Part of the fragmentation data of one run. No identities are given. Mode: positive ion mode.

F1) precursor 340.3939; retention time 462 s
mz 111.077 intens 3
mz 163.077 intens 7
mz 240.224 intens 3
mz 251.240 intens 3
mz 338.111 intens 11
mz 338.723 intens 3
mz 340.393 intens 100

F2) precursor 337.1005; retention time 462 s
mz 151.090 intens 5
mz 153.105 intens 6
mz 156.144 intens 6
mz 251.020 intens 5
mz 275.154 intens 5
mz 276.260 intens 6
mz 304.306 intens 5
mz 316.141 intens 6
mz 335.116 intens 5
mz 337.104 intens 100

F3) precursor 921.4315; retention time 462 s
mz 177.093 intens 16
mz 236.959 intens 23
mz 247.930 intens 32
mz 250.914 intens 35
mz 299.929 intens 22
mz 321.929 intens 34
mz 339.943 intens 26
mz 341.931 intens 19
mz 342.919 intens 22
mz 433.939 intens 38
mz 453.942 intens 40
mz 523.939 intens 17
mz 543.948 intens 20
mz 545.956 intens 37
mz 565.963 intens 78
mz 657.966 intens 25
mz 675.967 intens 17
mz 677.975 intens 100
mz 678.978 intens 19
mz 789.990 intens 100
mz 790.989 intens 21
mz 921.427 intens 52

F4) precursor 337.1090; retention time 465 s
mz 107.068 intens 91
mz 173.023 intens 100
mz 189.010 intens 86
mz 319.277 intens 77
mz 335.129 intens 100

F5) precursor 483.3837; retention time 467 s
mz 112.089 intens 8
mz 121.093 intens 7
mz 163.109 intens 6
mz 195.137 intens 7
mz 213.933 intens 6
mz 216.131 intens 8
mz 233.237 intens 6
mz 251.196 intens 6
mz 253.799 intens 6
mz 311.260 intens 7
mz 312.869 intens 7
mz 321.207 intens 6
mz 334.183 intens 6
mz 336.170 intens 6
mz 397.296 intens 9
mz 417.184 intens 6
mz 435.289 intens 6
mz 441.291 intens 6
mz 481.205 intens 7
mz 481.290 intens 4
mz 481.363 intens 100

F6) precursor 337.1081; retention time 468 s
mz 188.010 intens 3
mz 265.145 intens 4
mz 280.242 intens 4
mz 335.130 intens 3
mz 335.179 intens 4
mz 337.103 intens 100

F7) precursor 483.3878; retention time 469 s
mz 107.082 intens 11
mz 108.896 intens 12
mz 116.970 intens 9
mz 123.077 intens 10
mz 141.112 intens 17
mz 143.097 intens 9
mz 165.162 intens 9
mz 171.083 intens 9
mz 186.020 intens 9
mz 188.128 intens 9
mz 231.113 intens 10
mz 285.281 intens 10
mz 320.173 intens 9
mz 321.205 intens 11
mz 356.958 intens 9
mz 384.320 intens 9
mz 395.220 intens 9
mz 404.075 intens 9
mz 417.331 intens 9
mz 435.352 intens 25
mz 480.351 intens 16
mz 481.364 intens 100

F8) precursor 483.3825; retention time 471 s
mz 128.150 intens 7
mz 142.938 intens 4
mz 162.989 intens 5
mz 211.095 intens 5
mz 239.145 intens 4
mz 244.116 intens 6
mz 251.804 intens 5
mz 338.105 intens 5
mz 435.375 intens 5
mz 436.376 intens 5
mz 437.366 intens 5
mz 439.489 intens 7
mz 444.099 intens 4
mz 480.389 intens 17
mz 481.362 intens 100
mz 481.819 intens 11

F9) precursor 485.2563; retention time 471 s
mz 93.007 intens 6
mz 141.116 intens 11
mz 142.937 intens 5
mz 187.153 intens 6
mz 229.060 intens 8
mz 332.818 intens 7
mz 342.981 intens 6
mz 391.350 intens 4
mz 401.135 intens 7
mz 445.308 intens 7
mz 482.369 intens 30
mz 483.371 intens 16
mz 485.252 intens 100

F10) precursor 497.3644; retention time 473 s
mz 125.092 intens 6
mz 226.949 intens 6
mz 243.206 intens 6
mz 283.183 intens 6
mz 355.258 intens 11
mz 379.348 intens 6
mz 381.275 intens 97
mz 382.281 intens 26
mz 382.825 intens 7
mz 395.292 intens 13
mz 413.301 intens 10
mz 423.016 intens 6
mz 423.284 intens 9
mz 423.335 intens 7
mz 437.300 intens 7
mz 438.320 intens 7
mz 439.315 intens 39
mz 440.320 intens 14
mz 464.218 intens 8
mz 464.394 intens 8
mz 495.353 intens 7
mz 497.360 intens 100

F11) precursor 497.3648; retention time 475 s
mz 103.039 intens 6
mz 135.118 intens 7
mz 145.114 intens 6
mz 177.090 intens 5
mz 205.107 intens 6
mz 227.135 intens 5
mz 239.155 intens 6
mz 255.121 intens 5
mz 296.905 intens 6
mz 355.261 intens 12
mz 380.262 intens 5
mz 381.275 intens 100
mz 382.276 intens 14
mz 383.280 intens 8
mz 395.288 intens 16
mz 413.298 intens 7
mz 423.288 intens 13
mz 424.292 intens 15
mz 438.305 intens 6
mz 439.317 intens 54
mz 440.318 intens 24
mz 441.323 intens 7

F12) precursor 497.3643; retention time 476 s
mz 97.097 intens 8
mz 103.039 intens 7
mz 143.106 intens 8
mz 147.109 intens 8
mz 181.120 intens 7
mz 193.120 intens 7
mz 261.210 intens 7
mz 283.173 intens 7
mz 329.301 intens 7
mz 381.277 intens 77
mz 382.278 intens 22
mz 423.289 intens 17
mz 424.312 intens 8
mz 433.788 intens 7
mz 438.319 intens 15
mz 439.315 intens 54
mz 440.313 intens 17
mz 440.840 intens 8
mz 453.329 intens 7
mz 456.199 intens 7
mz 459.816 intens 10
mz 497.359 intens 100

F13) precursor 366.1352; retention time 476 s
mz 149.024 intens 13
mz 151.097 intens 13
mz 170.978 intens 13
mz 171.999 intens 12
mz 225.036 intens 12
mz 243.088 intens 15
mz 247.241 intens 13
mz 248.988 intens 13
mz 251.063 intens 12
mz 259.240 intens 18
mz 324.126 intens 17
mz 324.312 intens 10
mz 366.136 intens 100

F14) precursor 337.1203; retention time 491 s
mz 107.964 intens 53
mz 139.122 intens 67
mz 151.096 intens 64
mz 335.180 intens 100

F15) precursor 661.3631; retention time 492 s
mz 107.006 intens 44
mz 166.085 intens 41
mz 175.132 intens 41
mz 215.141 intens 39
mz 217.076 intens 41
mz 232.124 intens 46
mz 239.081 intens 39
mz 265.105 intens 39
mz 266.162 intens 39
mz 298.167 intens 48
mz 309.187 intens 48
mz 453.351 intens 39
mz 514.417 intens 41
mz 541.405 intens 56
mz 542.406 intens 56
mz 582.496 intens 100
mz 583.499 intens 74
mz 628.952 intens 43
mz 650.967 intens 89
mz 651.477 intens 44
mz 652.454 intens 46
mz 659.476 intens 54

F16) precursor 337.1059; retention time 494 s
mz 167.112 intens 3
mz 177.090 intens 4
mz 315.028 intens 3
mz 317.174 intens 3
mz 335.181 intens 3
mz 335.223 intens 4
mz 337.103 intens 100

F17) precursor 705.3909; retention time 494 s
mz 135.081 intens 6
mz 189.089 intens 7
mz 228.170 intens 7
mz 255.083 intens 7
mz 299.253 intens 7
mz 312.756 intens 6
mz 365.134 intens 17
mz 366.140 intens 6
mz 433.135 intens 7
mz 439.218 intens 7
mz 493.406 intens 6
mz 505.389 intens 7
mz 541.398 intens 10
mz 559.933 intens 6
mz 585.428 intens 33
mz 586.446 intens 15
mz 587.436 intens 9
mz 604.439 intens 13
mz 625.420 intens 12
mz 625.475 intens 10
mz 640.486 intens 7
mz 705.381 intens 100

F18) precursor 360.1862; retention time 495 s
mz 105.034 intens 25
mz 106.037 intens 3
mz 120.087 intens 3
mz 127.077 intens 3
mz 163.074 intens 100
mz 164.079 intens 10
mz 185.135 intens 4
mz 192.941 intens 6
mz 207.134 intens 3
mz 313.664 intens 4
mz 341.308 intens 3

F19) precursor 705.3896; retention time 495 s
mz 107.084 intens 30
mz 135.037 intens 29
mz 163.070 intens 29
mz 165.988 intens 30
mz 177.108 intens 30
mz 197.120 intens 38
mz 226.054 intens 30
mz 233.174 intens 21
mz 239.096 intens 36
mz 284.809 intens 24
mz 365.132 intens 91
mz 383.923 intens 32
mz 402.243 intens 29
mz 505.071 intens 29
mz 516.362 intens 35
mz 525.414 intens 29
mz 585.427 intens 100
mz 586.440 intens 73
mz 603.417 intens 30
mz 604.452 intens 21
mz 625.496 intens 23
mz 703.495 intens 44

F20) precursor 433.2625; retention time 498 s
mz 195.118 intens 7
mz 213.116 intens 6
mz 311.285 intens 7
mz 353.301 intens 100
mz 354.303 intens 17
mz 355.303 intens 6
mz 372.924 intens 7
mz 405.863 intens 6
mz 413.344 intens 5
mz 433.263 intens 11

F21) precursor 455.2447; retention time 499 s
mz 141.114 intens 7
mz 175.014 intens 5
mz 175.035 intens 5
mz 241.155 intens 6
mz 331.264 intens 5
mz 353.305 intens 7
mz 355.302 intens 3
mz 371.160 intens 5
mz 376.376 intens 5
mz 453.353 intens 5
mz 455.239 intens 100

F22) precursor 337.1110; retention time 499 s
mz 107.968 intens 100
mz 143.095 intens 73
mz 245.136 intens 73

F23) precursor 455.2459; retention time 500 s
mz 112.089 intens 10
mz 139.076 intens 7
mz 141.111 intens 8
mz 143.116 intens 9
mz 233.125 intens 7
mz 236.987 intens 7
mz 277.924 intens 6
mz 303.890 intens 7
mz 377.229 intens 6
mz 455.241 intens 100

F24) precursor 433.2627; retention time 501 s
mz 162.908 intens 6
mz 167.032 intens 7
mz 200.923 intens 7
mz 210.986 intens 7
mz 281.936 intens 7
mz 295.957 intens 8
mz 331.313 intens 6
mz 353.301 intens 100
mz 353.910 intens 6
mz 354.306 intens 30
mz 355.308 intens 9
mz 356.323 intens 6
mz 365.134 intens 11
mz 367.141 intens 6
mz 369.282 intens 8
mz 433.268 intens 7

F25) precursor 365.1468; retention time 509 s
mz 112.083 intens 77
mz 151.151 intens 63
mz 181.943 intens 83
mz 226.946 intens 47
mz 233.234 intens 70
mz 243.100 intens 100
mz 252.872 intens 70
mz 363.092 intens 63

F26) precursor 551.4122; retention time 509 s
mz 117.090 intens 13
mz 141.113 intens 13
mz 173.155 intens 56
mz 174.156 intens 17
mz 175.135 intens 17
mz 255.163 intens 14
mz 269.718 intens 20
mz 272.195 intens 14
mz 348.270 intens 13
mz 386.311 intens 13
mz 391.285 intens 13
mz 539.914 intens 48
mz 540.415 intens 37
mz 540.913 intens 21
mz 542.390 intens 31
mz 542.883 intens 23
mz 543.395 intens 42
mz 548.420 intens 30
mz 548.723 intens 14
mz 548.925 intens 34
mz 549.432 intens 29
mz 551.411 intens 100

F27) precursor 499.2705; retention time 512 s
mz 109.064 intens 4
mz 123.940 intens 6
mz 135.079 intens 4
mz 142.943 intens 5
mz 148.089 intens 5
mz 154.103 intens 7
mz 177.089 intens 5
mz 203.181 intens 5
mz 219.155 intens 4
mz 223.087 intens 5
mz 226.228 intens 5
mz 227.216 intens 5
mz 242.983 intens 4
mz 267.243 intens 5
mz 272.919 intens 5
mz 315.165 intens 5
mz 376.352 intens 4
mz 398.332 intens 8
mz 429.336 intens 5
mz 466.843 intens 4
mz 477.822 intens 4
mz 499.264 intens 100

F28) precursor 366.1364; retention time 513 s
mz 135.003 intens 9
mz 148.862 intens 9
mz 149.129 intens 11
mz 169.202 intens 10
mz 183.004 intens 8
mz 223.099 intens 11
mz 243.088 intens 7
mz 299.266 intens 8
mz 325.901 intens 9
mz 334.303 intens 8
mz 362.981 intens 8
mz 364.137 intens 9
mz 366.137 intens 100

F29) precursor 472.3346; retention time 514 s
mz 109.066 intens 3
mz 133.083 intens 4
mz 134.089 intens 3
mz 149.131 intens 5
mz 151.093 intens 19
mz 159.117 intens 3
mz 169.188 intens 3
mz 171.075 intens 3
mz 179.104 intens 6
mz 180.108 intens 3
mz 201.126 intens 3
mz 224.959 intens 3
mz 225.266 intens 3
mz 313.300 intens 3
mz 327.230 intens 4
mz 375.346 intens 100
mz 376.349 intens 15
mz 377.346 intens 4
mz 383.299 intens 3
mz 392.374 intens 8
mz 393.369 intens 3
mz 453.363 intens 3

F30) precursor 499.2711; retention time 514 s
mz 175.016 intens 8
mz 258.227 intens 6
mz 317.220 intens 5
mz 355.719 intens 5
mz 356.263 intens 15
mz 365.124 intens 5
mz 397.325 intens 6
mz 399.279 intens 4
mz 440.331 intens 6
mz 496.418 intens 5
mz 497.363 intens 14
mz 499.266 intens 100

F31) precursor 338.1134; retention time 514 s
mz 95.092 intens 90
mz 257.247 intens 100
mz 275.114 intens 95
mz 288.875 intens 100

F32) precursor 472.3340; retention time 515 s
mz 111.119 intens 3
mz 117.088 intens 3
mz 129.991 intens 4
mz 133.085 intens 15
mz 135.077 intens 3
mz 151.096 intens 25
mz 152.100 intens 5
mz 175.951 intens 3
mz 179.125 intens 3
mz 205.153 intens 3
mz 225.251 intens 3
mz 231.055 intens 3
mz 235.056 intens 3
mz 277.157 intens 3
mz 375.345 intens 100
mz 376.350 intens 24
mz 377.354 intens 4
mz 392.374 intens 6
mz 393.383 intens 3
mz 435.335 intens 3
mz 465.242 intens 3
mz 469.080 intens 3

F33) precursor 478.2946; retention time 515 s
mz 93.069 intens 6
mz 135.000 intens 6
mz 192.944 intens 5
mz 226.949 intens 5
mz 235.049 intens 4
mz 239.145 intens 6
mz 265.971 intens 5
mz 277.142 intens 5
mz 337.105 intens 4
mz 347.165 intens 5
mz 395.006 intens 6
mz 395.224 intens 6
mz 397.328 intens 100
mz 398.331 intens 22
mz 399.329 intens 5
mz 403.242 intens 10
mz 403.272 intens 5
mz 459.300 intens 11
mz 459.399 intens 7
mz 460.304 intens 5
mz 476.407 intens 6
mz 478.296 intens 4

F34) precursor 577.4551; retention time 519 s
mz 115.111 intens 45
mz 132.984 intens 24
mz 173.154 intens 36
mz 214.156 intens 22
mz 217.199 intens 30
mz 231.210 intens 22
mz 233.171 intens 26
mz 249.198 intens 22
mz 257.250 intens 21
mz 289.243 intens 22
mz 301.207 intens 22
mz 335.099 intens 20
mz 424.325 intens 21
mz 489.905 intens 20
mz 505.343 intens 32
mz 525.044 intens 21
mz 542.865 intens 22
mz 568.931 intens 100
mz 569.438 intens 69
mz 569.931 intens 60
mz 570.445 intens 23
mz 571.913 intens 33

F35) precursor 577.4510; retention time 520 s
mz 173.150 intens 10
mz 185.126 intens 6
mz 214.163 intens 8
mz 233.169 intens 9
mz 243.135 intens 7
mz 261.104 intens 6
mz 270.222 intens 13
mz 278.727 intens 7
mz 298.738 intens 8
mz 299.239 intens 7
mz 351.852 intens 6
mz 356.781 intens 12
mz 427.834 intens 6
mz 444.827 intens 6
mz 480.390 intens 8
mz 568.931 intens 54
mz 569.438 intens 46
mz 569.932 intens 16
mz 571.408 intens 16
mz 571.906 intens 15
mz 573.069 intens 7
mz 577.448 intens 100

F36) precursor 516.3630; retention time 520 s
mz 105.034 intens 9
mz 124.990 intens 7
mz 138.897 intens 7
mz 177.086 intens 9
mz 177.111 intens 12
mz 178.095 intens 5
mz 195.124 intens 13
mz 312.166 intens 9
mz 358.345 intens 7
mz 365.185 intens 7
mz 419.371 intens 100
mz 420.376 intens 28
mz 421.382 intens 9
mz 436.396 intens 13
mz 436.754 intens 8
mz 497.269 intens 8
mz 516.363 intens 7

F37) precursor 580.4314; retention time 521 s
mz 101.095 intens 10
mz 115.108 intens 11
mz 116.111 intens 11
mz 117.092 intens 17
mz 173.150 intens 24
mz 174.160 intens 10
mz 205.184 intens 10
mz 214.148 intens 11
mz 231.193 intens 18
mz 278.720 intens 11
mz 291.208 intens 11
mz 327.756 intens 15
mz 473.794 intens 11
mz 568.929 intens 16
mz 569.437 intens 30
mz 569.939 intens 27
mz 571.417 intens 17
mz 571.911 intens 22
mz 577.443 intens 49
mz 577.947 intens 100
mz 578.453 intens 50
mz 580.423 intens 92

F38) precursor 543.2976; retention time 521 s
mz 142.938 intens 12
mz 225.195 intens 7
mz 242.240 intens 7
mz 256.954 intens 8
mz 271.227 intens 7
mz 375.990 intens 7
mz 419.368 intens 11
mz 420.374 intens 7
mz 439.331 intens 8
mz 458.760 intens 7
mz 464.429 intens 35
mz 465.439 intens 7
mz 466.436 intens 7
mz 508.397 intens 8
mz 523.430 intens 6
mz 540.417 intens 8
mz 541.400 intens 8
mz 543.292 intens 100

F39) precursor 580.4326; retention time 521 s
mz 117.090 intens 12
mz 173.154 intens 49
mz 185.137 intens 16
mz 231.196 intens 16
mz 233.173 intens 22
mz 241.198 intens 18
mz 269.714 intens 24
mz 272.709 intens 12
mz 301.223 intens 12
mz 447.280 intens 12
mz 472.860 intens 12
mz 537.291 intens 17
mz 568.930 intens 35
mz 569.438 intens 84
mz 569.929 intens 21
mz 570.445 intens 17
mz 571.413 intens 29
mz 571.915 intens 43
mz 577.450 intens 100
mz 577.948 intens 94
mz 578.448 intens 69
mz 580.425 intens 100

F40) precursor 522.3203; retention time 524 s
mz 107.084 intens 8
mz 111.079 intens 6
mz 129.989 intens 6
mz 153.127 intens 8
mz 199.121 intens 7
mz 295.017 intens 6
mz 299.934 intens 6
mz 300.271 intens 7
mz 349.262 intens 7
mz 421.386 intens 6
mz 436.011 intens 6
mz 441.354 intens 100
mz 442.169 intens 8
mz 442.354 intens 25
mz 443.360 intens 4
mz 479.389 intens 5
mz 484.281 intens 7
mz 507.417 intens 4
mz 520.432 intens 4
mz 522.320 intens 12

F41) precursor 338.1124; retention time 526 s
mz 273.152 intens 100

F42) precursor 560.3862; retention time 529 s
mz 117.090 intens 7
mz 141.118 intens 7
mz 166.162 intens 7
mz 239.145 intens 7
mz 251.092 intens 7
mz 329.948 intens 7
mz 338.833 intens 7
mz 357.333 intens 7
mz 439.835 intens 8
mz 458.951 intens 8
mz 463.399 intens 100
mz 464.401 intens 44
mz 465.406 intens 8
mz 472.725 intens 9
mz 472.885 intens 8
mz 480.422 intens 47
mz 481.425 intens 16
mz 482.429 intens 6
mz 485.376 intens 15
mz 544.343 intens 6
mz 551.362 intens 7

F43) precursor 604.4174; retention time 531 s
mz 115.111 intens 21
mz 173.152 intens 36
mz 203.164 intens 14
mz 214.157 intens 14
mz 231.196 intens 16
mz 241.193 intens 13
mz 249.206 intens 12
mz 269.719 intens 13
mz 289.231 intens 11
mz 298.740 intens 14
mz 347.283 intens 9
mz 365.137 intens 12
mz 463.353 intens 13
mz 507.425 intens 41
mz 508.421 intens 26
mz 509.422 intens 16
mz 524.450 intens 100
mz 525.453 intens 40
mz 526.455 intens 15
mz 529.402 intens 12
mz 597.951 intens 19
mz 598.949 intens 12

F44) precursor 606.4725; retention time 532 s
mz 115.112 intens 5
mz 133.086 intens 8
mz 173.152 intens 10
mz 177.109 intens 4
mz 182.093 intens 4
mz 233.170 intens 9
mz 241.202 intens 7
mz 269.715 intens 5
mz 507.427 intens 8
mz 524.449 intens 59
mz 525.454 intens 23
mz 526.463 intens 5
mz 529.408 intens 76
mz 530.407 intens 12
mz 597.957 intens 20
mz 598.461 intens 15
mz 598.956 intens 6
mz 600.441 intens 9
mz 600.934 intens 8
mz 603.443 intens 5
mz 604.408 intens 5
mz 606.466 intens 100

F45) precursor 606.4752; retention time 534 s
mz 115.111 intens 15
mz 133.087 intens 8
mz 173.153 intens 8
mz 231.190 intens 6
mz 243.178 intens 7
mz 269.721 intens 5
mz 283.181 intens 6
mz 299.246 intens 6
mz 327.761 intens 8
mz 328.263 intens 6
mz 524.449 intens 24
mz 525.454 intens 12
mz 526.450 intens 8
mz 529.405 intens 30
mz 530.410 intens 10
mz 557.416 intens 10
mz 557.919 intens 6
mz 560.902 intens 7
mz 597.956 intens 28
mz 598.460 intens 19
mz 600.430 intens 9
mz 606.467 intens 100

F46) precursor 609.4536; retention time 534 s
mz 115.111 intens 20
mz 173.150 intens 40
mz 175.131 intens 12
mz 231.194 intens 11
mz 269.719 intens 20
mz 301.209 intens 15
mz 327.764 intens 10
mz 357.281 intens 10
mz 369.260 intens 13
mz 386.797 intens 16
mz 529.403 intens 64
mz 530.412 intens 52
mz 597.952 intens 42
mz 598.451 intens 40
mz 598.956 intens 15
mz 600.431 intens 26
mz 600.937 intens 19
mz 601.424 intens 13
mz 606.468 intens 77
mz 606.971 intens 94
mz 607.475 intens 54
mz 609.445 intens 100

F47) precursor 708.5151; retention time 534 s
mz 192.941 intens 6
mz 251.048 intens 9
mz 307.106 intens 6
mz 327.077 intens 32
mz 328.077 intens 10
mz 337.984 intens 6
mz 363.171 intens 6
mz 365.137 intens 16
mz 383.139 intens 86
mz 384.143 intens 24
mz 385.150 intens 8
mz 439.201 intens 63
mz 440.204 intens 35
mz 441.210 intens 10
mz 495.265 intens 52
mz 496.270 intens 18
mz 607.390 intens 19
mz 608.395 intens 10
mz 663.453 intens 100
mz 664.454 intens 40
mz 665.458 intens 9
mz 708.510 intens 96

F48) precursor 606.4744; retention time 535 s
mz 115.112 intens 12
mz 116.111 intens 3
mz 117.091 intens 4
mz 173.153 intens 9
mz 231.197 intens 6
mz 233.176 intens 4
mz 269.715 intens 5
mz 270.229 intens 3
mz 405.315 intens 4
mz 507.423 intens 3
mz 524.449 intens 10
mz 525.465 intens 4
mz 529.402 intens 16
mz 557.912 intens 7
mz 597.952 intens 30
mz 598.457 intens 31
mz 598.962 intens 9
mz 599.459 intens 5
mz 600.434 intens 6
mz 600.933 intens 8
mz 601.429 intens 5
mz 606.467 intens 100

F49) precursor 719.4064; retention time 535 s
mz 142.937 intens 5
mz 195.054 intens 5
mz 199.146 intens 5
mz 205.153 intens 5
mz 237.074 intens 10
mz 243.116 intens 11
mz 264.191 intens 5
mz 277.918 intens 5
mz 283.107 intens 6
mz 283.176 intens 5
mz 294.942 intens 6
mz 419.305 intens 8
mz 596.517 intens 8
mz 597.501 intens 6
mz 599.449 intens 21
mz 600.451 intens 15
mz 600.488 intens 10
mz 640.527 intens 6
mz 679.390 intens 6
mz 710.139 intens 6
mz 717.634 intens 5
mz 719.400 intens 100

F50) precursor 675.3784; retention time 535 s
mz 140.078 intens 7
mz 221.075 intens 7
mz 269.870 intens 7
mz 309.128 intens 8
mz 327.076 intens 7
mz 337.102 intens 15
mz 365.182 intens 7
mz 365.231 intens 8
mz 416.215 intens 8
mz 439.204 intens 11
mz 439.831 intens 8
mz 521.090 intens 8
mz 551.446 intens 8
mz 555.422 intens 28
mz 556.428 intens 11
mz 569.819 intens 8
mz 596.508 intens 25
mz 597.510 intens 17
mz 597.570 intens 9
mz 611.399 intens 7
mz 663.444 intens 11
mz 675.372 intens 100

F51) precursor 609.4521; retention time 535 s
mz 115.111 intens 14
mz 173.150 intens 20
mz 174.159 intens 9
mz 175.133 intens 15
mz 185.134 intens 10
mz 231.195 intens 11
mz 269.717 intens 16
mz 270.213 intens 8
mz 272.193 intens 10
mz 385.826 intens 9
mz 529.411 intens 15
mz 543.385 intens 10
mz 597.960 intens 16
mz 598.454 intens 37
mz 598.954 intens 10
mz 599.453 intens 9
mz 600.427 intens 16
mz 600.932 intens 18
mz 606.467 intens 100
mz 606.971 intens 81
mz 607.466 intens 43
mz 609.449 intens 92

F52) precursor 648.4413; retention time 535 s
mz 133.085 intens 6
mz 161.015 intens 6
mz 251.202 intens 7
mz 327.202 intens 4
mz 335.868 intens 7
mz 337.097 intens 17
mz 410.866 intens 7
mz 441.287 intens 6
mz 551.449 intens 13
mz 552.449 intens 9
mz 568.477 intens 100
mz 569.480 intens 16
mz 570.488 intens 4
mz 573.427 intens 8
mz 593.916 intens 6
mz 646.609 intens 6

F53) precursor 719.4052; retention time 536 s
mz 142.938 intens 6
mz 151.029 intens 8
mz 157.121 intens 5
mz 195.060 intens 6
mz 266.099 intens 4
mz 309.233 intens 4
mz 328.220 intens 4
mz 335.890 intens 5
mz 421.206 intens 4
mz 551.390 intens 6
mz 555.414 intens 5
mz 596.509 intens 6
mz 599.449 intens 27
mz 600.448 intens 15
mz 615.439 intens 5
mz 618.472 intens 4
mz 619.469 intens 5
mz 620.467 intens 5
mz 640.536 intens 6
mz 641.538 intens 5
mz 717.291 intens 4
mz 719.399 intens 100

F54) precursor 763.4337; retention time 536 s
mz 139.036 intens 6
mz 142.935 intens 9
mz 155.136 intens 8
mz 228.176 intens 6
mz 239.085 intens 8
mz 273.178 intens 8
mz 293.189 intens 8
mz 367.354 intens 6
mz 387.773 intens 7
mz 556.426 intens 6
mz 633.445 intens 6
mz 640.532 intens 10
mz 641.539 intens 7
mz 643.474 intens 47
mz 644.484 intens 17
mz 661.483 intens 8
mz 662.493 intens 11
mz 663.493 intens 16
mz 675.373 intens 17
mz 676.392 intens 6
mz 719.489 intens 6
mz 763.425 intens 100

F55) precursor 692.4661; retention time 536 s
mz 177.111 intens 6
mz 189.160 intens 7
mz 257.225 intens 7
mz 265.174 intens 6
mz 273.175 intens 8
mz 313.305 intens 6
mz 338.727 intens 6
mz 406.813 intens 6
mz 462.844 intens 7
mz 595.475 intens 11
mz 596.471 intens 10
mz 612.506 intens 100
mz 613.503 intens 19
mz 614.504 intens 14
mz 615.505 intens 7
mz 617.463 intens 14
mz 663.425 intens 6
mz 690.571 intens 4
mz 692.464 intens 7

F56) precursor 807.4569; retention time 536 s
mz 141.113 intens 6
mz 265.096 intens 6
mz 287.144 intens 10
mz 309.142 intens 6
mz 322.789 intens 6
mz 327.151 intens 6
mz 343.950 intens 7
mz 365.141 intens 8
mz 465.363 intens 9
mz 551.380 intens 7
mz 618.449 intens 6
mz 621.429 intens 6
mz 638.454 intens 7
mz 687.497 intens 24
mz 688.504 intens 8
mz 699.603 intens 6
mz 706.519 intens 19
mz 707.515 intens 14
mz 720.396 intens 8
mz 728.595 intens 9
mz 803.570 intens 11
mz 807.448 intens 100

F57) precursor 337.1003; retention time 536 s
mz 210.086 intens 6
mz 240.202 intens 6
mz 337.103 intens 100

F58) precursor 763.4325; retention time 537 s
mz 137.129 intens 2
mz 183.092 intens 2
mz 195.060 intens 5
mz 199.093 intens 3
mz 215.143 intens 3
mz 239.094 intens 3
mz 245.008 intens 3
mz 272.167 intens 2
mz 283.110 intens 3
mz 337.100 intens 3
mz 600.455 intens 3
mz 634.436 intens 3
mz 640.531 intens 9
mz 641.543 intens 8
mz 643.476 intens 15
mz 644.477 intens 13
mz 662.487 intens 4
mz 684.558 intens 3
mz 760.874 intens 3
mz 761.231 intens 5
mz 761.785 intens 3
mz 763.424 intens 100

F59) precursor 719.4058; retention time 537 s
mz 107.966 intens 7
mz 165.126 intens 6
mz 167.032 intens 6
mz 202.855 intens 6
mz 207.924 intens 6
mz 221.072 intens 7
mz 233.167 intens 8
mz 239.086 intens 7
mz 243.119 intens 11
mz 270.706 intens 7
mz 282.260 intens 6
mz 299.242 intens 8
mz 299.738 intens 6
mz 304.212 intens 8
mz 314.305 intens 6
mz 375.287 intens 6
mz 599.452 intens 33
mz 600.454 intens 16
mz 618.457 intens 9
mz 619.479 intens 6
mz 637.444 intens 6
mz 719.397 intens 100

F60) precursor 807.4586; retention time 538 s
mz 114.066 intens 5
mz 119.078 intens 4
mz 129.986 intens 4
mz 151.036 intens 4
mz 221.099 intens 5
mz 292.291 intens 4
mz 465.355 intens 4
mz 467.784 intens 4
mz 502.362 intens 5
mz 535.471 intens 6
mz 684.558 intens 12
mz 685.555 intens 8
mz 687.499 intens 32
mz 688.502 intens 9
mz 697.522 intens 4
mz 705.499 intens 5
mz 706.520 intens 9
mz 707.527 intens 6
mz 708.530 intens 4
mz 719.552 intens 5
mz 760.151 intens 4
mz 807.449 intens 100

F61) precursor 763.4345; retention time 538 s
mz 143.083 intens 22
mz 191.071 intens 22
mz 243.122 intens 20
mz 255.236 intens 21
mz 293.897 intens 20
mz 298.204 intens 23
mz 327.149 intens 20
mz 365.131 intens 29
mz 402.789 intens 20
mz 496.320 intens 19
mz 637.947 intens 20
mz 641.541 intens 31
mz 643.472 intens 100
mz 644.483 intens 33
mz 645.478 intens 24
mz 661.476 intens 24
mz 662.490 intens 42
mz 663.486 intens 39
mz 685.578 intens 22
mz 744.505 intens 20
mz 760.880 intens 22
mz 761.609 intens 31

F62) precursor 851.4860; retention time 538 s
mz 222.081 intens 9
mz 233.170 intens 9
mz 241.034 intens 10
mz 284.257 intens 8
mz 309.128 intens 8
mz 339.188 intens 9
mz 352.793 intens 9
mz 368.201 intens 8
mz 373.173 intens 8
mz 455.198 intens 8
mz 643.495 intens 9
mz 698.499 intens 8
mz 729.591 intens 7
mz 731.527 intens 45
mz 732.532 intens 19
mz 750.540 intens 19
mz 751.540 intens 18
mz 764.432 intens 19
mz 806.255 intens 10
mz 848.621 intens 7
mz 849.886 intens 10
mz 851.474 intens 100

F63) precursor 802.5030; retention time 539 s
mz 141.115 intens 16
mz 192.138 intens 9
mz 217.105 intens 7
mz 290.208 intens 7
mz 307.783 intens 8
mz 311.302 intens 9
mz 328.259 intens 8
mz 353.230 intens 7
mz 365.136 intens 11
mz 496.258 intens 7
mz 542.425 intens 7
mz 588.439 intens 8
mz 677.463 intens 10
mz 679.472 intens 8
mz 687.499 intens 17
mz 705.511 intens 100
mz 706.517 intens 39
mz 707.506 intens 27
mz 707.661 intens 16
mz 721.472 intens 8
mz 752.561 intens 8
mz 778.269 intens 8

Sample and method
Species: Homo sapiens
Instrument: maXis
Preparation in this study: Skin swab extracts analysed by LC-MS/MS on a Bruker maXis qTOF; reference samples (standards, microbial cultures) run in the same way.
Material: skin swab
Title: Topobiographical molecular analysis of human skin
